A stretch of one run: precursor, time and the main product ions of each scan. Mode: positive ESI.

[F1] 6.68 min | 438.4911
#peak_mz	rel_int (%)
134.9883	50
165.0945	100
192.9700	54
206.9850	61
209.1230	69
226.9581	53
243.1190	55
244.0322	77
265.1512	72
286.1803	62
339.2195	58
357.1195	80
402.7723	61
407.7187	74

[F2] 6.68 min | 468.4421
#peak_mz	rel_int (%)
94.0028	66
129.9892	100
166.0982	95
199.0618	69
199.1404	66
200.8737	64
281.2169	67
285.2853	72
375.9580	66
385.1800	66
413.2492	69
425.2299	81
445.2144	69
465.1340	66

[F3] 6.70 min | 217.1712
#peak_mz	rel_int (%)
148.0015	83
164.1908	87
165.9316	57
173.7854	74
180.8455	100
193.9967	83

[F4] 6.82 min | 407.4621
#peak_mz	rel_int (%)
133.0955	59
151.0011	59
177.1113	70
214.2410	91
239.1523	56
255.9348	61
270.9725	55
284.9026	80
291.7641	62
319.2901	52
341.2713	50
347.7449	69
405.2681	100
405.8091	56

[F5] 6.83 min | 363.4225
#peak_mz	rel_int (%)
135.0000	51
174.9520	57
195.1206	100
196.1282	50
205.9274	39
218.2698	80
226.9588	54
239.9098	42
292.9344	58
297.2407	36
308.3432	29
318.8956	61
358.1207	42
361.2148	33

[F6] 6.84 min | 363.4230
#peak_mz	rel_int (%)
133.0880	100
183.9410	3
195.1232	37
213.2141	19
219.9720	33
251.0406	19
253.0432	23
257.2413	45
269.8566	23
295.6852	7
297.2380	20
301.2847	20
341.2344	17

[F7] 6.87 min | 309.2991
#peak_mz	rel_int (%)
81.0385	54
161.0448	100
202.8978	50
221.8616	44
259.8678	52
267.1897	88
290.8877	67
306.0693	27
307.0935	63
307.2399	67

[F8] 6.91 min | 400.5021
#peak_mz	rel_int (%)
116.0333	18
228.1257	18
245.1117	16
246.2219	18
261.9118	19
262.9948	17
291.1492	19
306.9716	17
311.2925	100
312.2952	21
314.3180	22
343.1888	23
385.3246	20
394.3558	17

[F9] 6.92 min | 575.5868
#peak_mz	rel_int (%)
226.9522	64
232.2764	70
277.0156	55
311.2637	61
424.7298	69
472.8511	57
499.0104	80
533.1030	59
535.2965	100
542.3626	79
556.7936	56
567.8193	84
571.2998	61
571.9848	75

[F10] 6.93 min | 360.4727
#peak_mz	rel_int (%)
151.8592	11
184.1030	92
184.1678	13
186.0166	60
217.0956	92
269.8666	66
280.3204	100
358.2600	55

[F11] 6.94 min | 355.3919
#peak_mz	rel_int (%)
245.8194	68
246.9250	67
267.1606	75
288.9265	57
309.8543	77
313.2911	57
314.3005	80
331.1806	59
331.3044	71
338.3482	52
353.1904	51
353.2726	59
353.3083	100
353.3567	46

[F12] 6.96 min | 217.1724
#peak_mz	rel_int (%)
107.9351	100
158.9585	70
159.0614	68
199.1433	73
215.1388	80

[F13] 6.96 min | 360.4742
#peak_mz	rel_int (%)
140.0700	60
158.9661	87
161.1737	60
173.0754	85
177.0636	100
183.2078	55
192.9148	62
209.0857	66
260.1855	75
268.2934	91
273.0692	75
301.2157	91
309.8962	53
318.9523	53

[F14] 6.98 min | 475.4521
#peak_mz	rel_int (%)
92.9296	51
188.1064	41
210.1169	57
229.0733	43
252.9230	42
271.9985	59
278.7004	44
280.9936	52
315.2853	40
379.1637	42
429.9327	44
432.3825	43
464.3108	37
473.3425	100

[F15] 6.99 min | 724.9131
#peak_mz	rel_int (%)
158.9711	68
270.9757	90
283.2610	100
299.0442	62
603.9779	74
648.8574	57
664.7507	86
692.3950	74
694.1652	67
704.0605	60
704.8948	68
709.0742	62
720.4412	60
721.3812	90

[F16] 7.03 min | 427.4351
#peak_mz	rel_int (%)
114.0911	61
133.0856	71
226.9550	58
238.0152	53
276.1483	57
306.2988	51
309.2762	52
311.2938	54
345.0042	56
372.1406	52
379.3719	52
385.1783	75
425.2727	100
425.3557	61

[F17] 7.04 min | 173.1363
#peak_mz	rel_int (%)
115.0580	100
130.9664	80
145.1686	52
154.9652	95

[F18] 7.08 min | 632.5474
#peak_mz	rel_int (%)
144.1827	56
158.9660	48
495.0092	42
551.3045	48
586.8306	49
604.8530	48
611.1079	45
614.3337	49
615.3500	78
615.6183	100
619.6514	47
619.8743	56
620.1121	74
620.6869	42

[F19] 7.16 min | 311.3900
#peak_mz	rel_int (%)
99.0416	89
156.9406	34
159.9081	100
177.1218	60
177.1641	62
263.1399	96
263.1980	57
266.1987	30
273.0856	81
276.2213	17
289.0650	91
309.0421	91
309.1331	70
309.2275	57

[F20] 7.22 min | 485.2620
#peak_mz	rel_int (%)
183.8520	86
213.1706	86
215.1096	71
247.2189	70
253.0654	71
308.2418	86
323.2305	77
352.8763	79
356.8265	100
370.8219	70
394.9803	93
411.9360	91
431.3571	86
483.3444	91

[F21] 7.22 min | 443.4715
#peak_mz	rel_int (%)
114.8874	85
128.9547	63
150.1441	100
246.0659	74
273.0561	91
311.2953	69
313.1973	76
344.8458	65
358.8891	76
359.0210	65
369.2068	78
383.2692	67
429.1031	80
441.2402	100

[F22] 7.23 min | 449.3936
#peak_mz	rel_int (%)
242.9113	44
260.9531	37
278.9362	46
304.9288	30
339.1574	33
359.2321	31
360.3152	44
360.9349	50
369.2991	100
370.2944	41
371.3355	45
395.9299	53
447.1899	25
449.3889	25

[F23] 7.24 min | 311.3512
#peak_mz	rel_int (%)
180.0598	58
195.0624	42
201.8732	64
203.1048	65
220.9054	62
267.0564	49
273.8786	51
276.2114	55
291.8149	65
293.2884	39
303.1836	49
303.3361	52
304.9773	51
309.1312	100

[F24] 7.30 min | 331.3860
#peak_mz	rel_int (%)
193.9331	100
239.2569	93
245.0558	71
250.1179	98
257.2478	55
313.2784	86
314.2828	69
329.0874	33
329.2860	71

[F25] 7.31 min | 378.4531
#peak_mz	rel_int (%)
129.0519	87
194.2047	75
243.9451	55
279.1190	100
311.1444	89
313.9301	82
317.2030	59
339.1867	62
341.2308	62
349.9559	61
357.1799	59
374.1126	77
376.1357	59
378.4507	93

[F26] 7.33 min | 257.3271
#peak_mz	rel_int (%)
117.0902	83
129.9870	60
130.0075	100
139.9923	89
141.1623	56
196.1086	60
201.1220	56
232.1400	90
236.9543	54
238.2331	51
240.2365	65
255.1460	63
255.1980	81
255.2254	68

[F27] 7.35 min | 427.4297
#peak_mz	rel_int (%)
202.1503	60
213.1182	78
219.1818	82
232.1399	100
254.1426	73
285.2752	57
311.3022	61
329.7011	69
335.9077	51
359.8885	61
372.3943	61
411.4434	60
416.3046	64
425.1152	54

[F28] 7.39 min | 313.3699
#peak_mz	rel_int (%)
90.1202	9
135.0391	62
151.0547	65
169.9485	37
174.8965	17
182.9573	66
221.1124	72
257.2507	54
299.7721	8
311.2213	68
311.3091	100
311.3512	45

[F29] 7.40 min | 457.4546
#peak_mz	rel_int (%)
269.1183	44
295.1916	54
313.1935	39
314.2084	100
329.2567	58
331.2345	71
339.3274	60
346.7879	50
381.8951	48
385.6955	51
395.3399	45
411.2415	44
443.3397	56
455.3340	56

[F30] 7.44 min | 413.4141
#peak_mz	rel_int (%)
186.1306	86
232.9532	57
242.8929	61
243.0045	82
317.2031	82
329.2428	61
342.2387	52
370.7340	54
372.1835	100
372.2474	61
411.2049	70
411.2108	55
411.2272	84
411.3550	86

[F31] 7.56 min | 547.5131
#peak_mz	rel_int (%)
128.9525	30
133.0858	36
184.8922	37
257.9696	30
302.9622	42
372.3025	32
410.3145	31
480.8150	44
481.2625	34
520.1004	55
527.4633	50
543.6948	30
545.3545	64
545.4001	100

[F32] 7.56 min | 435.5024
#peak_mz	rel_int (%)
177.1140	100
179.1267	41
239.1492	30
292.8050	56
347.3184	51
369.1879	31
369.3026	42
408.2416	34
415.0880	32
415.2339	40
416.2319	31
433.1981	60
433.2488	39
433.3082	32

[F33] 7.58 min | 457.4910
#peak_mz	rel_int (%)
92.9066	61
226.9583	93
265.9586	80
273.3389	68
282.8008	66
325.8937	71
367.1644	93
386.4738	86
393.2385	100
416.2357	68
423.2755	86
432.2336	70
441.3273	64
455.3347	70

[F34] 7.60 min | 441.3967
#peak_mz	rel_int (%)
140.0723	85
290.2401	35
308.6716	43
321.8191	46
349.8145	100
380.8037	63
381.2775	54
438.2314	52

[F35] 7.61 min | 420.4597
#peak_mz	rel_int (%)
144.9651	16
171.1366	100
183.0624	14
184.8894	16
192.9038	26
249.2564	3
324.1469	20
350.2872	13
404.3033	21

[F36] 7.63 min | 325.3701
#peak_mz	rel_int (%)
240.1717	64
265.2517	100
285.2823	95
286.2878	100
295.1689	88

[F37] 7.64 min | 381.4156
#peak_mz	rel_int (%)
135.0115	62
160.9742	67
167.9393	85
219.8718	56
267.2354	87
302.9379	69
309.9839	75
310.3799	81
311.9381	81
321.9191	90
322.1227	85
337.8104	67
360.3342	100
360.9312	69

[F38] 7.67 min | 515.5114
#peak_mz	rel_int (%)
124.0830	100
290.1248	52
463.9034	48
467.7768	38
471.2991	60
472.5525	55
498.2817	28
500.7986	17
507.8537	80
513.4062	45

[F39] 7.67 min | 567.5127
#peak_mz	rel_int (%)
166.0931	99
173.0753	59
226.9545	58
232.1338	66
315.0273	54
394.6995	59
432.8707	50
433.9849	51
498.9348	65
511.2986	76
536.5953	54
545.1648	92
551.2020	88
560.0046	100

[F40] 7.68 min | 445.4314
#peak_mz	rel_int (%)
238.9030	66
286.8603	77
308.8847	100
308.9827	100
332.9460	75
342.3820	86
351.8528	73
381.2943	98
402.8802	82
421.0229	75
429.0790	79
443.2184	89
443.2980	91
443.3315	66

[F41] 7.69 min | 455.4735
#peak_mz	rel_int (%)
257.2509	93
285.7561	67
299.9118	53
329.1414	84
334.2943	96
335.2990	98
337.0428	58
386.9001	69
402.1019	98
408.9169	62
423.7994	89
428.0534	100
452.7820	93
453.2732	93

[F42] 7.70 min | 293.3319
#peak_mz	rel_int (%)
129.8736	33
131.0348	20
142.1260	47
144.0371	20
158.9560	25
160.1303	100
161.0246	16
161.1332	26
223.1259	20
241.0110	33
247.8010	29
273.2171	21

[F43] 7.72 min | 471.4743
#peak_mz	rel_int (%)
135.0047	88
195.1321	76
226.2067	78
298.9894	75
304.9499	78
325.2263	75
327.8364	78
338.8390	82
345.9369	100
353.2504	80
384.2673	86
433.0741	82
468.2810	92
469.2709	84

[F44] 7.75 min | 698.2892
#peak_mz	rel_int (%)
158.9587	34
270.9825	32
339.1870	30
662.6395	40
675.4100	100
675.6864	32
676.0790	33
676.4158	58
677.0836	47
681.9069	32
684.9861	32
688.0253	40
694.4975	32
695.4434	31

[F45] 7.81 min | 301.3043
#peak_mz	rel_int (%)
100.8838	29
123.1166	32
149.8714	29
159.0993	36
171.0218	23
184.8869	23
185.9001	40
231.1470	25
240.2491	24
256.7473	32
257.2481	31
258.2498	100
299.1444	23
299.1788	29

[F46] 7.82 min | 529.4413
#peak_mz	rel_int (%)
233.1113	87
251.1135	61
252.1171	76
253.1449	93
254.2540	100
268.7404	94
401.1216	100
443.1521	69
452.1859	69
526.2900	72
527.2764	70
527.3083	70
527.4318	76
527.8385	70

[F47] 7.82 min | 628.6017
#peak_mz	rel_int (%)
192.9316	58
275.9837	71
284.2719	67
443.3071	69
560.4105	60
587.3502	76
602.7002	64
607.3768	100
607.5975	97
612.8268	65
626.1974	81
626.4001	72
626.5649	86
626.9196	81

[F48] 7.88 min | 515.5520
#peak_mz	rel_int (%)
149.9979	82
166.0906	87
179.1080	86
221.1363	68
222.1345	74
284.8119	61
309.9979	60
313.9972	58
328.2506	63
372.9553	65
459.1165	100
470.5006	65
495.3506	56
513.3389	68

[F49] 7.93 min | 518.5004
#peak_mz	rel_int (%)
82.0771	71
133.0858	77
311.2941	76
327.2314	56
345.1933	63
362.9298	59
366.7796	77
514.9992	67
515.3489	64
515.3900	80
515.8619	67
516.3297	79
516.3651	100
516.9380	64

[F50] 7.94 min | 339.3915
#peak_mz	rel_int (%)
135.0000	61
158.9586	56
175.1047	12
252.7681	20
252.8788	67
253.0972	58
274.1818	8
275.1017	61
292.8935	52
301.2055	59
305.9616	28
316.7355	70
322.2656	59
337.1453	100

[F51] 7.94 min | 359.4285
#peak_mz	rel_int (%)
151.0989	43
158.9686	26
226.9583	36
236.9881	32
267.2587	52
302.2388	36
339.8138	26
341.3018	100
342.3050	34
343.3143	30

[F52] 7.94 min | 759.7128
#peak_mz	rel_int (%)
226.9539	61
311.9066	55
312.3178	61
328.9540	60
545.3510	55
686.9659	64
723.2158	64
725.4434	61
740.5473	100
743.9731	69
756.4477	64
757.4961	61
757.8595	58
757.9745	62

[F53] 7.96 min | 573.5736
#peak_mz	rel_int (%)
270.2431	80
288.9135	98
299.0208	76
302.2531	64
303.9262	66
403.0450	62
482.7679	58
488.2918	100
491.2596	68
527.3727	76
534.9203	70
541.2986	78
570.3172	74
570.3585	68

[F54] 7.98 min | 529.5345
#peak_mz	rel_int (%)
226.9527	53
238.2152	54
287.1273	53
392.3717	68
419.3517	60
420.1996	66
439.2116	68
466.8317	47
496.2819	49
496.3325	51
496.7430	49
497.3151	59
527.2631	47
527.4184	100

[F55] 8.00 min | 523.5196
#peak_mz	rel_int (%)
299.0858	62
320.8636	67
332.9428	62
341.3083	74
381.2921	71
381.3323	100
382.2887	75
408.2257	61
454.1299	77
462.4311	92
475.2039	62
481.2386	62
514.6203	69
521.5446	79

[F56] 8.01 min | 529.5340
#peak_mz	rel_int (%)
121.8351	66
149.9225	77
328.9325	59
365.2725	63
425.3373	59
460.8750	59
497.2659	64
505.7851	69
509.3261	77
527.2306	71
527.3366	59
527.3813	53
527.4225	100
528.0075	67

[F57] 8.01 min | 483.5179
#peak_mz	rel_int (%)
107.0811	86
126.1037	71
153.0963	67
323.2237	74
347.9084	53
381.3090	59
397.8408	76
415.2828	55
441.2985	64
443.1897	83
443.2609	82
447.4429	55
473.4879	65
481.2636	100

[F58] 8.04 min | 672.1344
#peak_mz	rel_int (%)
109.1041	60
251.0189	84
328.9940	51
491.3121	51
511.7989	56
629.2832	52
657.3649	51
666.5894	52
668.9544	68
669.4583	56
669.7832	100
669.8965	55
670.2415	79
670.3600	52

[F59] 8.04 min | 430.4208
#peak_mz	rel_int (%)
158.9939	61
159.0616	64
179.0018	58
184.0088	62
226.9564	100
235.9817	59
242.0256	67
294.9438	70
311.2963	88
356.0119	58
387.2708	71
388.2678	70
388.7737	61
427.3017	61

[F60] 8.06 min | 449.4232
#peak_mz	rel_int (%)
84.0026	15
252.8665	16
313.3212	17
314.1811	16
315.0068	15
381.1656	16
381.2976	100
382.2970	43
383.2738	17
383.3011	14
403.2749	17
446.7954	24
447.1108	14
447.1487	17

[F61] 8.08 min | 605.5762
#peak_mz	rel_int (%)
174.8155	70
200.9616	100
226.9437	72
245.0811	85
303.7389	75
365.2576	82
401.9512	68
441.8550	83
458.2396	73
479.2116	68
558.3311	87
566.1434	90
573.8566	87
602.9163	80

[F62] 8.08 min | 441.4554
#peak_mz	rel_int (%)
96.0863	57
191.1754	71
193.1198	63
273.0830	75
314.9998	80
348.7592	82
357.1581	100
374.9991	98
381.2967	98
394.0959	65
432.2055	55
433.3935	63
439.2206	75
439.3493	82

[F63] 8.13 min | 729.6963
#peak_mz	rel_int (%)
83.0335	58
271.1530	48
276.1656	58
299.9503	55
339.1726	47
401.9112	69
430.9158	56
661.4814	100
662.4805	70
683.8571	69
706.9682	70
709.6263	68
721.4200	78
727.4627	49

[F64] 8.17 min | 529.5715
#peak_mz	rel_int (%)
133.0837	64
170.9048	75
264.0741	49
417.2111	100
481.0470	64
485.3637	69
489.4575	53
497.8078	52
500.5549	70
526.3431	62
527.2905	58
527.3224	51
527.3864	53
527.4342	56

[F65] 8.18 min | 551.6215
#peak_mz	rel_int (%)
117.0904	48
133.0837	39
170.9387	51
177.1153	39
371.1484	45
476.4803	42
479.2290	40
480.9423	41
481.2609	40
482.2565	44
495.5154	54
548.3575	48
549.3503	41
551.6211	100

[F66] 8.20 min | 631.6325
#peak_mz	rel_int (%)
108.0801	34
305.1729	31
314.9965	44
362.9193	31
393.8751	32
430.9101	31
476.9238	32
498.8964	34
558.8675	35
588.3663	37
628.1068	41
628.9048	36
629.4384	82
629.9409	100

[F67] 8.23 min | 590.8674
#peak_mz	rel_int (%)
184.8924	30
232.0858	30
311.2432	31
405.1326	32
498.8914	30
550.3721	39
553.6893	42
568.0196	92
568.3580	46
568.6884	56
579.9888	43
587.4107	100
588.4154	60
589.3362	31

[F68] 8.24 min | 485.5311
#peak_mz	rel_int (%)
156.0747	53
219.0997	59
270.2068	62
301.7101	60
304.2277	86
324.1866	57
335.1028	74
343.1229	62
372.9018	66
389.3348	67
397.2776	100
406.1695	53
406.8963	52
483.9485	69

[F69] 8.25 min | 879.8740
#peak_mz	rel_int (%)
230.9262	69
270.9718	68
295.1488	68
329.2485	69
353.2617	63
388.7893	78
404.9161	66
551.3803	65
597.8771	66
678.0574	69
806.9224	72
854.5023	78
869.6439	85
877.5925	100

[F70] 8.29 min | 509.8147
#peak_mz	rel_int (%)
188.0985	52
194.8960	52
205.2088	49
256.3045	56
306.8919	57
310.7238	65
331.9853	51
357.1541	56
371.1520	57
386.3062	49
423.0510	52
442.8591	52
453.7783	53
462.4399	100

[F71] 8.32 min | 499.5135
#peak_mz	rel_int (%)
118.9969	68
133.0929	58
158.9664	100
179.1243	49
226.9537	81
308.0118	81
329.8680	53
355.1267	47
366.7763	60
374.7332	62
378.9469	44
402.9330	46
480.3058	56
497.3683	49

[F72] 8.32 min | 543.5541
#peak_mz	rel_int (%)
142.9958	47
226.9467	47
226.9674	55
270.9771	100
336.9266	34
353.3105	33
362.8469	41
362.8848	48
362.9227	31
366.2887	47
380.1602	33
432.8799	35
494.6520	64
540.3453	45

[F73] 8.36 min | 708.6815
#peak_mz	rel_int (%)
209.1148	42
270.9826	42
312.0123	42
352.9141	59
353.3061	100
354.3134	44
432.8632	43
576.9212	43
667.4167	49
682.8479	51
705.4698	73
705.9730	79
706.4740	97
706.6417	55

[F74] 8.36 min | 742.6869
#peak_mz	rel_int (%)
135.0056	18
265.9298	16
353.3000	26
372.9211	16
608.8832	18
609.8851	16
708.0053	21
708.4604	100
708.9676	88
709.4663	25
709.9744	25
710.2040	19
739.5455	20
739.8606	18

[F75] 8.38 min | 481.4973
#peak_mz	rel_int (%)
107.0503	87
199.9727	56
364.8962	54
364.9266	46
367.0314	78
407.1773	80
436.1852	76
443.2610	59
458.0391	56
459.2791	89
461.2981	67
478.1535	57
479.3768	89
479.9663	100

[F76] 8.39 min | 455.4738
#peak_mz	rel_int (%)
146.8832	44
161.0880	56
190.0189	100
226.9525	81
239.9778	53
313.3139	48
322.8698	61
381.3246	60
385.4150	35
389.9161	58
416.3459	44
429.7105	39
440.3922	55
451.8053	40

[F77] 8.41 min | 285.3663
#peak_mz	rel_int (%)
99.0814	75
111.0818	100
118.1001	93
121.1027	84
131.1011	30
135.0233	57
149.0906	84
151.1504	64
157.1229	70
215.0487	84
219.9842	62
250.2189	61
283.1526	91
283.2129	64

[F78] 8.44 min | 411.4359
#peak_mz	rel_int (%)
187.8529	9
191.9628	48
284.9230	10
287.1911	78
295.1830	67
296.9049	53
297.0523	53
301.3162	81
303.1564	55
323.2273	78
380.4665	100
387.2295	69
409.3280	40

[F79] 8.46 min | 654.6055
#peak_mz	rel_int (%)
135.0011	24
226.9493	18
270.9763	16
283.2701	27
294.1621	16
433.8535	16
620.4073	100
620.9083	69
621.4111	16
621.4288	16
651.1283	34
652.1250	15
652.5797	29
654.6008	16

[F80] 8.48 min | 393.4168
#peak_mz	rel_int (%)
101.0599	29
139.8186	92
149.0276	100
151.1629	26
196.9543	85
243.9489	52
256.9614	35
309.1026	66
326.2647	95
349.1794	40
353.2773	47
375.1304	40
375.9053	71
378.3666	32

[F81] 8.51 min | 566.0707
#peak_mz	rel_int (%)
173.0862	41
320.8640	32
339.2131	31
362.9261	47
414.1690	35
430.9156	100
431.9243	35
460.8926	31
532.3580	97
532.8566	60
533.3477	31
563.3699	91
563.8756	36
564.3555	34

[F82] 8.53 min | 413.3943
#peak_mz	rel_int (%)
162.1202	18
187.0034	13
247.8927	21
254.1593	14
273.0833	13
330.1649	16
353.2699	13
356.9104	14
368.9328	10
410.2189	15
411.1947	17
411.2986	11
411.3423	100
411.4771	15

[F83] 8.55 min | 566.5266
#peak_mz	rel_int (%)
158.9682	12
173.0776	9
226.9539	11
233.9996	9
308.9034	7
401.9318	9
430.9124	30
510.3426	8
510.8542	7
532.3594	100
532.8578	33
533.3619	23
533.8692	8
534.3643	7

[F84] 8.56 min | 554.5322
#peak_mz	rel_int (%)
270.9831	79
352.8998	73
354.0145	40
354.8911	40
354.9660	41
408.2186	57
457.7718	61
465.2388	44
489.1545	42
519.3307	52
552.1713	41
552.3558	100
552.6590	47
552.8588	46

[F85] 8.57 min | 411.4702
#peak_mz	rel_int (%)
161.1663	51
195.7914	70
205.0977	89
217.8940	72
237.1200	100
261.7802	94
268.0201	89
275.9309	72
301.9452	87
329.3730	59
350.2281	74
389.0641	62
409.0142	62
409.2154	72

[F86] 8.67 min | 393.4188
#peak_mz	rel_int (%)
149.0250	100
150.0254	52
157.1102	25
167.0342	25
168.0322	29
185.1330	24
200.1442	25
229.0703	28
238.9431	22
279.1733	27
280.1671	27
302.9344	25
318.6682	33
332.7538	31

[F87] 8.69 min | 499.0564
#peak_mz	rel_int (%)
158.9652	37
217.1104	32
226.9512	100
255.9318	26
304.9778	27
359.9079	26
362.9280	36
388.8515	29
441.2735	38
496.2504	34
496.8074	31
497.2341	51
497.3235	27
497.3921	35

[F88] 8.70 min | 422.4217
#peak_mz	rel_int (%)
216.9141	68
226.9480	100
287.9738	57
288.9098	57
288.9335	54
350.8501	89
352.8892	59
362.9225	54
375.9008	71
378.9583	62
380.2879	68
385.3134	63
404.8280	60
420.2808	79

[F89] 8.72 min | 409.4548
#peak_mz	rel_int (%)
135.0038	68
265.2526	61
268.9725	63
270.9785	69
320.8714	78
323.1885	78
343.1530	64
344.2559	61
364.8854	69
365.8894	53
385.0017	88
407.1768	63
407.2382	85
407.7121	100

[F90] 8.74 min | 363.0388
#peak_mz	rel_int (%)
120.0519	19
158.9664	23
161.8010	22
187.9267	32
226.9519	100
227.9487	20
299.0655	14
308.3647	15
350.2135	23
354.8943	24
360.1574	24
360.2971	15
361.1266	42
361.2797	16

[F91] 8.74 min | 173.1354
#peak_mz	rel_int (%)
106.0358	87
140.9594	73
147.8276	50
157.0881	71
171.0661	100

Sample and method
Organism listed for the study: Homo sapiens
Instrument: maXis
Project: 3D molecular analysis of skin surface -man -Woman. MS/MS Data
